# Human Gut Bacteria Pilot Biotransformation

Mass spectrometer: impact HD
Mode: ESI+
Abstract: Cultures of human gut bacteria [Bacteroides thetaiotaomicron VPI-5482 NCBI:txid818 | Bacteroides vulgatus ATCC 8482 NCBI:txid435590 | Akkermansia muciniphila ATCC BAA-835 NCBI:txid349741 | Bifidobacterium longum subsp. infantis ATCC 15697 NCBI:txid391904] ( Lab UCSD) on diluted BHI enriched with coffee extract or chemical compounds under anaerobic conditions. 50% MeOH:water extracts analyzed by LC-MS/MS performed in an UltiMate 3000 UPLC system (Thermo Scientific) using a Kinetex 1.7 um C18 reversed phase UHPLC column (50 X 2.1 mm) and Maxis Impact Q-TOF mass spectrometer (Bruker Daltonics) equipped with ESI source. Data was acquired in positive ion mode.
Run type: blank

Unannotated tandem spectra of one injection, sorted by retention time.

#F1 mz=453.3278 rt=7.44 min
187.0056 100
453.3265 16
188.0110 14
451.2548 5
205.0191 5
184.8611 4
209.0557 3
170.1241 2
226.1938 2

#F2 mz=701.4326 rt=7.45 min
701.4283 100
699.4197 31
355.0561 29
698.4904 26
698.9974 19
299.0449 13
359.0152 12
699.4897 12
459.2052 11
699.5438 9
360.0138 8
429.0824 7
284.9955 7
223.0380 6
356.0544 6
371.0859 5
643.5369 5
175.0022 4

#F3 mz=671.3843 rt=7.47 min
671.3851 100
669.5418 3
590.5204 3
669.4390 2
571.5021 1
329.1402 1
591.5153 1
109.0578 1
628.2830 1
669.3768 1
419.2317 1
668.4575 1

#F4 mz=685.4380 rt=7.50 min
685.4382 100
359.0156 1
299.0445 1
553.3340 1
355.0573 1
223.0403 1
609.3953 1
239.0692 1
167.0229 1
429.0837 1
496.2656 1
602.5134 1

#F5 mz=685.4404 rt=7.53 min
685.4402 100
299.0444 2
359.0182 2
355.0590 1
223.0380 1
609.3956 1
683.5598 1
239.0705 1
496.2614 1
497.2668 1
519.2523 1
553.3358 1
429.0813 1
167.0232 1
225.0170 1
665.4642 1

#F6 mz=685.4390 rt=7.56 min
685.4394 100
359.0179 2
519.2583 1
429.0788 1
355.0587 1
553.3306 1
609.4012 1
284.9890 1
299.0502 1
223.0389 1
683.5667 1
360.0194 1
239.0706 1
520.2615 1

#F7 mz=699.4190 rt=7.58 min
699.4195 100
697.5331 16
355.0565 11
299.0462 7
283.1108 7
671.3890 5
184.8590 5
371.0924 5
476.4049 4
697.6462 4
223.0379 4
477.3967 3
225.0192 3
696.5563 3
284.9881 3
429.0900 2
570.3248 2
119.0422 2

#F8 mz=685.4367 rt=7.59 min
685.4363 100
359.0164 2
355.0574 1
239.0737 1
429.0813 1
519.2515 1
299.0429 1
360.0150 1
553.3287 1
683.5563 1
225.0172 1
497.2668 1
609.3927 1
167.0188 1
361.0152 1
647.3618 1
356.0579 1

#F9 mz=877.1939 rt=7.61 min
541.1176 100
542.1188 42
467.0947 40
543.1154 36
359.0434 34
433.0667 32
468.0941 18
434.0669 13
469.0933 11
615.1384 10
360.0436 8
544.1191 8
435.0688 8
361.0423 6
616.1344 6
617.1331 3
210.9913 3
285.0199 3

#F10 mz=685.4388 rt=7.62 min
685.4393 100
647.3638 3
359.0179 2
355.0588 2
429.0852 2
648.3687 1
225.0197 1
239.0727 1
519.2589 1
167.0223 1
360.0162 1
299.0443 1
552.3287 1
609.4053 1
683.5107 1
665.4583 1
361.0143 1
553.3328 1

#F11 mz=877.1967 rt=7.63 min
541.1198 100
542.1185 49
467.0966 41
543.1178 38
433.0704 37
359.0470 29
468.0973 15
544.1199 14
615.1387 13
434.0690 12
469.0946 11
360.0458 9
616.1413 7
435.0696 6
217.0785 6
617.1410 6
361.0424 5
210.9956 5

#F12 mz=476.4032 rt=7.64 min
476.4050 100
309.1566 9
474.4243 8
231.0522 6
109.0529 6
392.1993 5

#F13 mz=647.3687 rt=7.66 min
647.3689 100
590.5153 11
591.5168 3
80.8961 2
645.5388 2
255.2137 1
227.1730 1
514.2512 1
592.5208 1
515.2563 1
645.3629 1
645.4840 1
167.1107 1
559.5212 1
644.6039 1
589.5464 1
176.0336 1
567.4701 1

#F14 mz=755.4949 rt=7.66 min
654.4294 100
655.4330 59
666.4308 30
590.5148 22
667.4351 21
460.2901 20
443.2874 16
461.2997 16
656.4396 16
471.2848 14
487.2804 12
459.2824 8
591.5163 8
445.2665 7
444.2932 6
255.1164 6
472.2884 5
639.4058 5

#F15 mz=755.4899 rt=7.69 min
654.4280 100
655.4307 58
666.4271 33
460.2895 22
461.2950 20
471.2831 19
459.2814 18
667.4310 17
443.2863 16
656.4387 16
487.2776 11
590.5114 8
472.2876 7
381.1951 6
255.1169 6
591.5175 6
445.2654 6
462.2976 6

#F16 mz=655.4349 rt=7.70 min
655.4346 100
460.2888 73
461.2916 25
445.2615 17
653.5022 14
462.2981 5
446.2618 3
255.1137 3
447.2753 2

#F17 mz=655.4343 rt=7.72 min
655.4343 100
460.2888 72
461.2922 25
445.2635 20
653.4965 15
446.2684 7
462.2953 5
478.2959 3
443.2853 2

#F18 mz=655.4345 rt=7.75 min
655.4344 100
460.2885 70
461.2915 24
445.2634 18
653.4996 13
446.2671 6
462.2950 3
478.3020 3

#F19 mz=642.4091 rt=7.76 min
513.2529 100
569.3162 65
514.2565 35
457.1875 30
625.3804 30
570.3220 25
626.3877 17
515.2593 11
401.1210 9
458.1903 4
571.3251 4
639.4555 4
627.3843 3
639.5324 3
325.0831 2
587.5481 2
402.1333 2
355.0567 2

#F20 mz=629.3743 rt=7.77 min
629.3746 100
195.1087 13
627.5361 10
355.0577 7
149.0944 5
151.1107 4
586.4355 4
139.0355 4
223.0367 4
356.0597 4
458.1920 3
167.1103 3
109.0545 3
359.0157 3
299.0456 3
514.2547 3
474.3061 3
72.9925 2

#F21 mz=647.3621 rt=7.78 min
647.3623 100
608.4178 14
609.4229 4
590.5113 2
195.1104 1
645.5442 1
644.5284 1
515.2584 1
587.5460 1
337.0881 1
591.5051 1
645.4898 1
273.1553 1
585.5157 1
514.2516 1
588.5496 1
459.1950 1

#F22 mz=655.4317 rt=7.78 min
655.4319 100
460.2867 81
461.2912 23
445.2632 22
653.4970 11
462.2921 5
446.2656 4
478.2977 4
255.1150 3
417.2342 3
495.2504 2
551.3248 2

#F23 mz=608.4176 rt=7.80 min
608.4173 100
299.1744 3
265.0862 2
471.3012 2
527.3912 2
310.2964 1
237.0846 1
321.1572 1
499.3920 1
605.4118 1
495.2614 1
418.9862 1
253.1199 1
221.0531 1
283.1010 1
463.0252 1
181.0508 1

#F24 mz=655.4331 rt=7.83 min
655.4329 100
460.2869 65
461.2913 30
445.2617 20
653.4939 15
446.2643 6
462.2883 4
590.5071 4
255.1114 3
174.9992 2
417.2268 2
478.3067 2
463.2862 2
530.3690 2
447.2642 2
611.4207 2
577.3515 2
586.4355 2

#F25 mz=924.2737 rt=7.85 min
355.0564 100
371.0884 52
359.0146 41
429.0808 36
299.0444 35
356.0591 35
223.0377 24
372.0900 20
357.0549 18
445.1150 17
430.0808 17
284.9923 14
373.0781 14
300.0451 12
360.0183 12
297.0654 11
431.0801 10
361.0153 10

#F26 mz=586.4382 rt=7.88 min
474.3076 100
530.3721 48
475.3130 35
418.2424 33
531.3755 17
362.1764 15
586.4364 13
419.2480 12
476.3170 6
532.3777 4
363.1808 3
273.1582 2
132.9469 2
235.1068 2

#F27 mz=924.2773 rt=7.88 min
355.0577 100
371.0902 54
359.0168 42
299.0451 42
429.0807 36
356.0584 34
223.0384 29
357.0561 21
372.0912 20
445.1142 17
284.9918 14
373.0806 14
430.0811 13
300.0449 13
431.0782 12
360.0159 12
297.0664 10
446.1131 9

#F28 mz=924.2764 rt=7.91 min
355.0572 100
371.0901 53
359.0164 43
299.0446 36
356.0584 36
429.0810 34
223.0386 24
357.0552 20
372.0911 20
445.1138 17
430.0830 15
373.0819 12
360.0169 12
297.0653 12
284.9911 11
431.0786 8
300.0446 8
446.1140 7

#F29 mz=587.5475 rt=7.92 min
587.5472 100
474.3063 17
585.4492 9
530.3746 7
475.3050 5
418.2443 4
531.3798 2
585.5167 2
362.1724 2
419.2428 2
531.4783 1
532.3735 1
565.9030 1
181.0532 1
519.2558 1
504.4310 1
529.4626 1
584.4399 1

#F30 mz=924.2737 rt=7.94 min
355.0559 100
371.0891 49
359.0150 38
299.0442 36
429.0797 35
356.0572 35
223.0378 23
357.0547 20
372.0898 17
445.1115 15
430.0792 13
360.0154 12
284.9907 12
297.0655 11
373.0813 11
300.0454 9
167.0208 8
431.0778 8
